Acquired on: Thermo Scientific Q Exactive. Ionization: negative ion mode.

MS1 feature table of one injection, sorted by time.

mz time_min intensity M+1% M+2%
103.040 11.89 2.8e5 - -
288.109 11.91 3.2e5 13 -
179.038 11.97 8.8e5 - -
103.040 11.97 2.8e5 - -
172.958 11.98 2.3e5 - -
296.942 11.99 1.1e6 7 9
114.936 12.05 8.3e5 - -
152.002 12.07 2.8e5 - -
205.072 12.09 7.8e5 - -
664.118 12.09 5.9e5 27 6
191.056 12.12 2.6e5 - -
132.965 12.15 2.4e5 - -
133.063 12.18 2.3e5 - -
106.041 12.21 2.3e5 - -
300.945 12.21 2.9e5 13 15
298.948 12.22 1.6e6 - -
235.954 12.22 5.4e5 - -
133.064 12.22 2.5e5 - -
119.017 12.23 9.9e5 - -
318.934 12.23 2.9e5 - -
177.041 12.23 4.6e5 9 -
132.965 12.24 2.4e5 - -
352.997 12.25 6.9e5 12 56
120.013 12.25 2.6e5 - -
356.993 12.25 2.5e5 - -
320.093 12.26 1.7e6 11 4
136.892 12.27 1.2e6 - -
170.833 12.27 7.9e5 - -
132.868 12.27 5.1e5 - -
135.895 12.27 4.2e5 - -
98.967 12.27 5.9e5 - -
106.041 12.29 5.3e5 - -
132.965 12.29 2.4e5 - -
133.064 12.33 2.4e5 - -
112.937 12.36 7.9e5 - -
262.093 12.36 2.4e5 - -
86.000 12.36 1.6e6 - -
100.986 12.40 2.3e5 - -
181.010 12.42 4.0e5 - -
99.006 12.43 1.7e6 - -
